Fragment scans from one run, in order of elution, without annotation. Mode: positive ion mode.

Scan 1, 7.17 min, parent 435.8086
Peak m/z, Height
89.061, 73
107.077, 100
111.045, 90
133.078, 88
177.115, 71
198.227, 76
199.125, 88
210.123, 73
219.120, 68
221.145, 71
249.153, 63
329.186, 73
374.262, 68
419.797, 76

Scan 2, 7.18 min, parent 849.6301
Peak m/z, Height
89.061, 94
117.093, 68
133.086, 89
201.125, 64
248.921, 77
256.965, 68
324.126, 68
421.202, 74
493.341, 70
559.286, 74
664.413, 66
784.853, 64
847.516, 60
849.632, 100

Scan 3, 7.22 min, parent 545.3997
Peak m/z, Height
161.125, 9
185.129, 10
193.081, 9
203.016, 8
230.967, 8
246.141, 9
247.126, 7
321.028, 10
328.200, 7
377.222, 7
383.288, 9
531.246, 10
543.333, 8
545.399, 100

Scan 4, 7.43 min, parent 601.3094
Peak m/z, Height
177.031, 9
183.216, 9
185.062, 8
253.136, 12
315.101, 18
316.102, 16
417.255, 8
471.140, 9
471.173, 12
499.238, 10
527.235, 13
598.494, 9
599.413, 8
601.313, 100

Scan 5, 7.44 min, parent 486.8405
Peak m/z, Height
97.101, 63
134.087, 58
142.171, 54
166.092, 63
177.114, 93
178.119, 53
195.135, 68
204.181, 56
205.144, 68
299.284, 53
362.175, 56
400.273, 51
479.245, 53
486.844, 100

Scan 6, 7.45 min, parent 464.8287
Peak m/z, Height
83.090, 63
85.100, 60
111.116, 63
127.147, 63
133.085, 71
153.015, 73
168.111, 77
175.113, 67
177.092, 62
319.304, 71
345.136, 69
359.266, 67
427.307, 100
456.315, 77

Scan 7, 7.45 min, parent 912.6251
Peak m/z, Height
91.075, 14
115.112, 25
165.099, 14
173.154, 18
175.139, 14
227.129, 16
233.176, 14
365.187, 18
457.328, 14
543.304, 14
776.523, 18
844.654, 14
893.626, 15
912.631, 100

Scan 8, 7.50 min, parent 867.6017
Peak m/z, Height
184.893, 19
350.655, 26
451.274, 16
530.264, 15
622.116, 17
656.382, 17
712.572, 21
717.482, 17
739.482, 20
807.496, 20
863.558, 17
863.610, 20
864.662, 21
867.604, 100

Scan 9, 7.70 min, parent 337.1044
Peak m/z, Height
86.105, 30
97.102, 19
125.133, 27
276.865, 14
321.879, 23
323.969, 24
335.192, 32
337.105, 100

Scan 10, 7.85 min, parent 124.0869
Peak m/z, Height
100.030, 23
124.087, 100

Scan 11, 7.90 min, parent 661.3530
Peak m/z, Height
136.057, 24
175.160, 31
177.116, 20
186.122, 25
350.797, 22
403.262, 25
411.349, 30
423.346, 21
488.311, 22
494.208, 23
519.207, 19
577.809, 20
641.297, 20
661.355, 100

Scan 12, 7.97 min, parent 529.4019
Peak m/z, Height
145.906, 30
163.144, 26
190.893, 19
273.197, 20
305.231, 23
317.970, 22
350.972, 17
470.524, 17
482.295, 25
493.388, 25
509.432, 22
510.449, 25
527.366, 50
529.405, 100

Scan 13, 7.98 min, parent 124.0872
Peak m/z, Height
123.052, 16
123.964, 17
124.028, 24
124.087, 100

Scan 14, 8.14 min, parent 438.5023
Peak m/z, Height
124.968, 15
269.099, 15
281.231, 15
364.843, 12
383.342, 13
436.235, 16
438.499, 100

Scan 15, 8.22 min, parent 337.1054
Peak m/z, Height
123.933, 11
162.908, 9
193.118, 15
202.200, 4
216.126, 4
219.943, 24
271.315, 18
281.065, 18
320.354, 15
335.190, 37
335.215, 14
337.104, 100

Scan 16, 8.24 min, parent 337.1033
Peak m/z, Height
129.980, 6
133.060, 10
151.097, 11
165.050, 7
181.076, 7
215.965, 2
245.286, 2
249.137, 7
275.265, 6
313.885, 7
335.187, 9
337.103, 100

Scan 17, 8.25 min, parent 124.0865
Peak m/z, Height
118.867, 11
124.087, 100

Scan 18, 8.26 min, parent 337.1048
Peak m/z, Height
148.938, 9
190.088, 10
251.943, 3
290.892, 16
293.029, 8
298.311, 12
315.140, 9
321.289, 13
335.314, 8
337.105, 100

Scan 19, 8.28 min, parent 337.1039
Peak m/z, Height
277.216, 7
278.132, 8
291.168, 10
292.208, 12
294.176, 10
297.217, 13
335.190, 9
337.105, 100

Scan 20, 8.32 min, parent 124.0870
Peak m/z, Height
123.090, 17
124.088, 100
124.111, 16

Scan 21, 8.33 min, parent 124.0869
Peak m/z, Height
123.092, 30
124.033, 17
124.087, 100
124.117, 15

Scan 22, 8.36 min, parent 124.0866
Peak m/z, Height
123.092, 21
124.086, 100
124.437, 4

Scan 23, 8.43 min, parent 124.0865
Peak m/z, Height
98.071, 16
124.087, 100

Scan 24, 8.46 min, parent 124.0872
Peak m/z, Height
97.076, 11
124.086, 100

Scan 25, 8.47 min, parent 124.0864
Peak m/z, Height
83.061, 8
124.086, 100

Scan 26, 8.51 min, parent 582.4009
Peak m/z, Height
99.082, 14
101.096, 13
115.110, 28
118.123, 13
173.153, 38
231.189, 15
232.201, 12
243.180, 13
265.135, 13
284.810, 12
549.407, 12
571.408, 13
579.918, 14
582.401, 100

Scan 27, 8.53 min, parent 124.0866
Peak m/z, Height
123.090, 26
123.864, 24
123.966, 34
124.035, 39
124.089, 100

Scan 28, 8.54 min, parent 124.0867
Peak m/z, Height
123.089, 24
124.041, 9
124.087, 100
124.124, 6

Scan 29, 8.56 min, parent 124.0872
Peak m/z, Height
123.085, 11
123.949, 15
124.035, 13
124.087, 100

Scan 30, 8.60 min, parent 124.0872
Peak m/z, Height
109.074, 7
124.087, 100

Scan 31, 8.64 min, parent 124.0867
Peak m/z, Height
123.093, 17
123.963, 9
124.035, 6
124.087, 100
124.124, 6

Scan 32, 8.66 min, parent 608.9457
Peak m/z, Height
115.109, 100
116.112, 43
173.150, 84
174.144, 48
191.171, 45
244.183, 55
272.195, 45
274.892, 52
289.240, 45
301.219, 45
327.321, 48
434.951, 46
438.286, 45
606.696, 45

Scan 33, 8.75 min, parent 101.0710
Peak m/z, Height
100.074, 26
101.071, 100

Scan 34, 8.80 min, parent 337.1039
Peak m/z, Height
180.076, 14
324.242, 12
335.238, 7
337.103, 100

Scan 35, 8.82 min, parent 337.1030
Peak m/z, Height
130.057, 10
190.902, 7
232.125, 12
247.177, 7
267.156, 5
284.072, 7
291.252, 8
303.297, 6
304.860, 9
334.221, 6
335.187, 8
337.106, 100

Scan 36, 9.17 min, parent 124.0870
Peak m/z, Height
83.068, 5
124.086, 100

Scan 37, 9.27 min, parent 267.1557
Peak m/z, Height
191.177, 19
225.052, 20
233.142, 13
250.147, 18
267.153, 100

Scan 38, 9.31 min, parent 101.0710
Peak m/z, Height
101.071, 100

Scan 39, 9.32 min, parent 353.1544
Peak m/z, Height
132.985, 21
173.155, 23
216.923, 24
221.135, 27
225.109, 23
336.149, 17
351.010, 23
351.216, 15
353.159, 100

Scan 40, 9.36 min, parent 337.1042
Peak m/z, Height
80.953, 6
170.987, 7
191.902, 8
277.142, 6
320.985, 5
321.192, 8
335.186, 6
337.104, 100

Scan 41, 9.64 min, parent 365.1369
Peak m/z, Height
141.976, 18
196.866, 10
226.950, 11
233.075, 14
307.061, 15
316.977, 11
322.235, 15
348.299, 11
363.173, 14
365.136, 100

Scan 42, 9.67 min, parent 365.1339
Peak m/z, Height
108.074, 14
163.073, 15
195.068, 13
205.121, 18
243.098, 10
282.034, 3
290.987, 13
296.876, 12
337.728, 13
363.165, 8
365.138, 100

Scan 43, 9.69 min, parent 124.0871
Peak m/z, Height
123.087, 7
123.873, 8
123.966, 5
124.086, 100
124.139, 7

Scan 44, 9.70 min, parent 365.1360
Peak m/z, Height
154.049, 16
155.853, 15
198.863, 14
233.112, 12
279.115, 9
363.218, 18
365.134, 100

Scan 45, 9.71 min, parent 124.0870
Peak m/z, Height
96.886, 2
124.087, 100

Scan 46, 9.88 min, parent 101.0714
Peak m/z, Height
101.070, 100
101.094, 16
101.108, 15

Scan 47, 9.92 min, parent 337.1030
Peak m/z, Height
90.973, 14
119.095, 14
124.084, 8
269.946, 16
290.817, 9
296.993, 15
299.966, 11
335.059, 8
337.106, 100

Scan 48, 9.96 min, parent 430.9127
Peak m/z, Height
90.977, 20
135.002, 6
158.962, 25
184.891, 10
226.952, 100
227.092, 7
227.930, 8
227.955, 6
256.879, 9
294.900, 6
296.871, 6
362.935, 10
427.240, 7
429.284, 6

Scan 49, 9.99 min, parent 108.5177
Peak m/z, Height
74.941, 39
79.017, 40
87.002, 43
88.007, 44
89.963, 42
90.947, 39
91.030, 52
97.007, 36
98.014, 100
98.963, 25
100.009, 26

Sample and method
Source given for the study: Homo sapiens
MS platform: maXis
Sample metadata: time: Week 8; method: reverse phase C18, positive ESI, Maxis Impact II; material: shirt swab
Study: Lululemon clothes study
Accession: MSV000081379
